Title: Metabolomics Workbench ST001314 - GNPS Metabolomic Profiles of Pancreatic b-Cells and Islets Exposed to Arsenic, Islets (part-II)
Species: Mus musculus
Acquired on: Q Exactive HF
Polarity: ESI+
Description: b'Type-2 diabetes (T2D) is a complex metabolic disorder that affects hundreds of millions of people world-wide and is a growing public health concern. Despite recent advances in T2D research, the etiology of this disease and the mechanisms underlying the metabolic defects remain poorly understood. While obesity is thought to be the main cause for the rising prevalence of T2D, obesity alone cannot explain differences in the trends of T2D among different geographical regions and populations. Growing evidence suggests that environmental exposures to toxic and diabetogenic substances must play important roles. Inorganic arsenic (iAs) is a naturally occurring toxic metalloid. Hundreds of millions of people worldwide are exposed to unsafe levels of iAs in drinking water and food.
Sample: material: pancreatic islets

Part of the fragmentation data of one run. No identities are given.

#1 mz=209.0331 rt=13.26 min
- Top [50-100%]: 84.960
- High [15-50%]: 162.995
- Mid [4-15%]: 98.986 / 102.970 / 144.990 / 177.008
- Low [0-4%]: 100.958 / 101.986 / 116.985 / 116.998 / 120.980 / 134.993 / 144.948 / 149.011 / 162.958 / 181.004

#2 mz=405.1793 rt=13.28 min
- Top [50-100%]: 98.975 / 219.018 / 345.114 / 363.123
- High [15-50%]: 110.976 / 116.985 / 143.001 / 144.980 / 158.997 / 162.991 / 170.997 / 189.005 / 201.006 / 237.030 / 327.104 / 359.180 / 377.176
- Mid [4-15%]: 56.965 / 84.960 / 116.910 / 128.986 / 140.987 / 152.985 / 161.012 / 177.008 / 182.998 / 243.005 / 247.012 / 257.142 / 289.053 / 299.150 / 309.091 / 346.117 / 373.179

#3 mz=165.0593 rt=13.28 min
- Top [50-100%]: 84.960
- High [15-50%]: 104.948 / 106.964 / 120.020
- Mid [4-15%]: 70.980 / 91.939 / 102.009 / 102.970 / 104.963 / 105.965 / 106.004 / 116.986 / 119.019 / 120.981 / 121.016 / 134.996 / 138.031 / 152.969
- Low [0-4%]: 56.965 / 58.943 / 69.983 / 74.937 / 87.993 / 88.990 / 90.948 / 92.948 / 103.005 / 107.000 / 118.964 / 120.943 / 122.958 / 125.039 / 134.036 / 138.953 / 139.027 / 151.970

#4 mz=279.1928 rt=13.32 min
- Top [50-100%]: 232.927 / 279.194
- High [15-50%]: 84.960 / 158.928 / 204.933 / 214.917 / 250.938
- Mid [4-15%]: 80.948 / 149.023 / 176.937 / 186.923 / 222.943 / 246.943 / 264.956
- Low [0-4%]: 60.081 / 95.086 / 143.882 / 148.981 / 161.893 / 163.909 / 179.900 / 181.920 / 190.953 / 194.945 / 201.045 / 205.002 / 219.057 / 233.106 / 233.930 / 235.010 / 235.896 / 240.127 / 251.936 / 253.904 / 265.019 / 265.941

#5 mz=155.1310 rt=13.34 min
- Top [50-100%]: 113.019 / 141.013
- High [15-50%]: 60.081 / 106.943 / 108.959
- Mid [4-15%]: 95.008 / 99.003 / 122.975 / 123.003 / 127.034
- Low [0-4%]: 80.992 / 90.903 / 90.948 / 93.935 / 95.085 / 97.007 / 108.990 / 111.023 / 114.024 / 118.943 / 120.959 / 122.929 / 124.954 / 127.000 / 136.953 / 140.940 / 142.018

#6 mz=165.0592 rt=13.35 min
- Top [50-100%]: 84.960
- High [15-50%]: 102.970 / 104.948 / 106.964 / 120.020 / 121.016
- Mid [4-15%]: 70.980 / 91.939 / 102.009 / 104.963 / 105.965 / 106.004 / 111.080 / 116.986 / 119.019 / 120.980 / 122.958 / 134.035 / 134.996 / 138.030 / 152.969
- Low [0-4%]: 56.965 / 69.983 / 74.938 / 75.945 / 87.993 / 88.990 / 92.948 / 103.005 / 107.000 / 120.943 / 123.975 / 125.039 / 138.953 / 139.027 / 151.970

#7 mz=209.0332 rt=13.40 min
- Top [50-100%]: 84.960
- High [15-50%]: 162.997
- Mid [4-15%]: 98.986 / 102.970 / 144.990 / 153.127 / 177.008
- Low [0-4%]: 57.070 / 83.086 / 95.085 / 97.065 / 100.958 / 101.986 / 107.085 / 109.101 / 111.080 / 116.984 / 116.998 / 120.980 / 121.101 / 125.096 / 131.001 / 134.997 / 135.117 / 144.948 / 149.012 / 162.959 / 167.143 / 181.006 / 191.179

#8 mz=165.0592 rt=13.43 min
- Top [50-100%]: 84.960
- High [15-50%]: 104.948 / 106.964 / 120.020 / 121.016
- Mid [4-15%]: 70.980 / 91.939 / 102.009 / 102.970 / 104.963 / 105.965 / 116.986 / 119.019 / 120.981 / 122.959 / 134.036 / 134.996 / 138.031 / 152.969
- Low [0-4%]: 56.965 / 58.943 / 69.983 / 74.938 / 87.994 / 88.990 / 90.947 / 92.948 / 103.005 / 106.004 / 107.000 / 120.943 / 125.039 / 134.960 / 138.953 / 139.027 / 151.971

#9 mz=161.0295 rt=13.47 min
- Top [50-100%]: 115.015 / 129.030
- High [15-50%]: 127.034
- Mid [4-15%]: 96.938 / 97.004 / 113.019 / 114.949 / 119.016 / 132.959 / 133.025 / 146.973 / 147.016 / 147.041
- Low [0-4%]: 68.982 / 83.930 / 84.938 / 86.060 / 86.993 / 88.022 / 95.009 / 101.008 / 101.021 / 103.940 / 105.003 / 116.053 / 119.951 / 128.964 / 133.064 / 137.030 / 159.014 / 161.031

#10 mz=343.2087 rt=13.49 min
- Top [50-100%]: 84.960 / 311.152
- High [15-50%]: 135.117 / 329.162
- Mid [4-15%]: 107.086 / 157.053 / 175.064 / 185.048 / 203.059 / 211.064 / 229.074 / 240.232 / 275.131 / 293.141 / 312.157 / 343.210
- Low [0-4%]: 56.965 / 69.070 / 83.085 / 93.070 / 95.085 / 97.065 / 102.970 / 109.101 / 121.101 / 149.132 / 191.179 / 221.069 / 330.170

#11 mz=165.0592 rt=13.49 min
- Top [50-100%]: 84.960
- High [15-50%]: 102.970 / 104.948 / 106.964 / 120.020 / 121.016
- Mid [4-15%]: 70.980 / 88.990 / 91.939 / 102.009 / 104.963 / 105.965 / 106.004 / 111.080 / 116.986 / 119.019 / 120.981 / 122.958 / 134.036 / 134.996 / 138.030 / 138.953 / 139.027 / 152.969
- Low [0-4%]: 56.965 / 69.983 / 74.938 / 87.993 / 92.948 / 103.005 / 107.000 / 118.963 / 120.943 / 125.039 / 135.031 / 135.117

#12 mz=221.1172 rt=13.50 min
- Top [50-100%]: 161.096 / 165.055 / 179.106 / 221.115
- High [15-50%]: 57.070 / 90.977 / 172.115 / 175.112 / 203.106
- Mid [4-15%]: 106.086 / 116.053 / 137.060 / 193.122
- Low [0-4%]: 55.018 / 55.055 / 59.990 / 71.049 / 84.960 / 105.070 / 121.065 / 123.044 / 133.065 / 133.101 / 147.080 / 151.075 / 162.099 / 163.076 / 165.080 / 166.058 / 175.028 / 180.110 / 192.982 / 203.063 / 204.085 / 207.007 / 207.054

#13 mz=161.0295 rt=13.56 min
- Top [50-100%]: 115.015 / 129.030
- High [15-50%]: 127.035 / 133.025
- Mid [4-15%]: 96.938 / 113.019 / 114.948 / 119.016 / 132.958 / 146.973 / 147.015 / 147.040
- Low [0-4%]: 68.983 / 83.930 / 86.060 / 86.993 / 88.021 / 91.054 / 95.009 / 97.004 / 101.008 / 103.939 / 105.003 / 105.070 / 116.052 / 118.943 / 119.085 / 119.951 / 128.966 / 130.943 / 133.064 / 133.101 / 137.027 / 146.073 / 159.013 / 161.031

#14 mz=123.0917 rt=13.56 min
- Top [50-100%]: 123.094
- High [15-50%]: 106.944 / 108.959
- Mid [4-15%]: 60.938 / 93.936 / 94.943
- Low [0-4%]: 59.930 / 59.940 / 60.944 / 67.054 / 76.933 / 77.941 / 78.949 / 79.054 / 80.049 / 81.069 / 83.060 / 90.948 / 95.049 / 95.085 / 95.951 / 96.044 / 99.003 / 107.945 / 109.966 / 111.946 / 113.019 / 118.944 / 120.959

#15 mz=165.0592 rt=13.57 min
- Top [50-100%]: 84.960
- High [15-50%]: 104.948 / 106.964 / 120.020 / 121.016
- Mid [4-15%]: 70.980 / 88.990 / 91.939 / 102.009 / 102.970 / 104.963 / 105.965 / 116.986 / 119.019 / 120.980 / 122.958 / 134.036 / 134.996 / 138.030 / 138.953 / 152.969
- Low [0-4%]: 56.965 / 69.983 / 74.938 / 87.993 / 90.947 / 92.948 / 103.005 / 106.004 / 107.000 / 120.943 / 125.039 / 134.960 / 135.031 / 139.027 / 151.971

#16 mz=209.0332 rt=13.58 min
- Top [50-100%]: 84.960
- High [15-50%]: 162.997
- Mid [4-15%]: 98.986 / 102.970 / 144.990 / 153.127 / 177.007
- Low [0-4%]: 95.086 / 97.065 / 100.958 / 101.986 / 107.086 / 111.080 / 116.985 / 116.999 / 120.981 / 125.097 / 131.002 / 134.997 / 135.116 / 144.948 / 149.010 / 162.959 / 167.144 / 181.004

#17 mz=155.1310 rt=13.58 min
- Top [50-100%]: 113.019 / 141.013
- High [15-50%]: 60.081 / 106.943 / 108.959
- Mid [4-15%]: 95.008 / 99.003 / 122.975 / 123.003 / 127.034
- Low [0-4%]: 80.993 / 90.903 / 90.948 / 93.936 / 94.943 / 97.008 / 108.990 / 111.023 / 113.056 / 118.943 / 120.959 / 122.929 / 124.954 / 127.000 / 136.954 / 140.942

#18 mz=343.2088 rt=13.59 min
- Top [50-100%]: 240.231 / 343.210
- High [15-50%]: 84.960 / 311.153 / 315.885
- Mid [4-15%]: 203.059 / 285.873 / 297.876 / 329.161 / 329.902
- Low [0-4%]: 95.085 / 102.970 / 121.942 / 175.065 / 200.087 / 240.176 / 240.187 / 241.891 / 257.883 / 259.895 / 283.159 / 287.892 / 293.143 / 301.907 / 311.889

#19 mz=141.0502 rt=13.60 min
- Top [50-100%]: 113.019 / 127.035
- Mid [4-15%]: 95.008 / 96.962
- Low [0-4%]: 82.946 / 99.004 / 123.056 / 127.013

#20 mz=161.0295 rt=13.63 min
- Top [50-100%]: 115.014 / 129.030
- High [15-50%]: 127.034 / 133.025
- Mid [4-15%]: 96.938 / 97.004 / 113.019 / 114.948 / 119.016 / 132.958 / 146.973 / 147.015 / 147.041
- Low [0-4%]: 68.982 / 83.929 / 86.060 / 86.993 / 88.021 / 95.009 / 101.008 / 101.021 / 102.948 / 103.938 / 105.003 / 105.069 / 116.053 / 116.965 / 119.951 / 127.012 / 128.964 / 130.943 / 133.063 / 133.101 / 137.030 / 159.013 / 161.030

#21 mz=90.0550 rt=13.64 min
- Top [50-100%]: 72.081
- High [15-50%]: 90.055

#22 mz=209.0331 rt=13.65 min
- Top [50-100%]: 84.960
- High [15-50%]: 162.996
- Mid [4-15%]: 98.986 / 100.958 / 102.970 / 144.990 / 177.008
- Low [0-4%]: 101.986 / 116.985 / 116.998 / 120.981 / 134.997 / 135.117 / 144.948 / 149.011 / 153.128 / 162.959 / 181.004

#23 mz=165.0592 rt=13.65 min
- Top [50-100%]: 84.960
- High [15-50%]: 104.948 / 106.964 / 120.020 / 121.016
- Mid [4-15%]: 70.980 / 91.939 / 102.009 / 102.970 / 104.963 / 105.965 / 106.004 / 116.986 / 119.019 / 120.981 / 122.958 / 134.035 / 134.996 / 138.030 / 152.969
- Low [0-4%]: 56.965 / 58.943 / 69.983 / 74.937 / 87.994 / 88.990 / 92.948 / 103.005 / 106.999 / 118.963 / 120.943 / 125.039 / 134.959 / 138.953 / 139.028 / 151.971

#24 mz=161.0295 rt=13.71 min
- Top [50-100%]: 115.014 / 129.030
- High [15-50%]: 127.034 / 133.025
- Mid [4-15%]: 96.937 / 97.004 / 113.019 / 114.948 / 119.016 / 132.959 / 133.101 / 146.072 / 146.973 / 147.015 / 147.040
- Low [0-4%]: 68.982 / 83.929 / 86.060 / 88.021 / 95.008 / 101.008 / 101.021 / 105.003 / 105.069 / 119.950 / 121.064 / 128.963 / 130.943 / 133.064 / 137.031 / 159.012 / 161.031

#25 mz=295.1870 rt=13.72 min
- Top [50-100%]: 60.081
- Mid [4-15%]: 84.959 / 174.900 / 192.910 / 204.088 / 248.900 / 263.199 / 266.912 / 277.215
- Low [0-4%]: 90.977 / 133.065 / 180.887 / 190.871 / 201.863 / 208.883 / 220.905 / 221.120 / 226.894 / 230.892 / 236.112 / 236.880 / 249.910 / 250.892 / 254.886 / 262.917 / 268.901 / 280.921 / 281.913

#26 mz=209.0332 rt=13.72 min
- Top [50-100%]: 84.960
- High [15-50%]: 162.997
- Mid [4-15%]: 98.987 / 102.970 / 144.985 / 144.989 / 177.011
- Low [0-4%]: 95.086 / 100.958 / 101.986 / 109.101 / 116.985 / 116.998 / 120.980 / 121.102 / 125.097 / 134.997 / 135.116 / 144.948 / 149.010 / 153.127 / 162.959 / 181.005 / 191.180

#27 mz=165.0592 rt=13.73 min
- Top [50-100%]: 84.960
- High [15-50%]: 104.948 / 106.964 / 120.020 / 121.016
- Mid [4-15%]: 70.980 / 88.990 / 91.940 / 102.009 / 102.970 / 104.963 / 105.965 / 106.004 / 116.986 / 119.019 / 120.980 / 122.958 / 134.036 / 134.996 / 138.030 / 152.969
- Low [0-4%]: 56.965 / 58.943 / 69.983 / 74.937 / 87.993 / 92.948 / 103.005 / 107.000 / 118.963 / 120.943 / 125.039 / 134.959 / 135.031 / 138.953 / 139.027

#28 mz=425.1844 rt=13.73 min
- Top [50-100%]: 84.960 / 375.147 / 393.157
- High [15-50%]: 337.095 / 347.154 / 411.169
- Mid [4-15%]: 203.105 / 259.169 / 277.075 / 281.033 / 295.085 / 317.142 / 335.153 / 355.103 / 365.163 / 376.151 / 394.162 / 407.170
- Low [0-4%]: 90.977 / 102.971 / 161.097 / 220.935 / 221.012 / 239.021 / 299.043 / 309.100 / 313.096 / 319.088 / 327.111 / 329.142 / 333.137 / 338.100 / 349.170 / 357.145 / 369.120 / 412.168

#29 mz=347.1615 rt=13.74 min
- Top [50-100%]: 84.960 / 315.184
- High [15-50%]: 279.162 / 297.173 / 333.198
- Mid [4-15%]: 83.086 / 102.970 / 316.187
- Low [0-4%]: 55.054 / 57.070 / 69.070 / 111.116 / 116.984 / 120.980 / 279.092 / 280.164 / 283.160 / 298.179 / 301.166 / 311.187 / 315.254 / 329.203 / 334.198

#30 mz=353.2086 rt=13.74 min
- Top [50-100%]: 353.213
- High [15-50%]: 205.090 / 339.142
- Mid [4-15%]: 88.953 / 90.977 / 144.996 / 159.012 / 172.115 / 179.105 / 204.086 / 206.085 / 236.984 / 250.958 / 254.996 / 297.007 / 307.025 / 321.127 / 321.207
- Low [0-4%]: 89.041 / 140.145 / 142.938 / 265.057 / 273.046 / 338.902
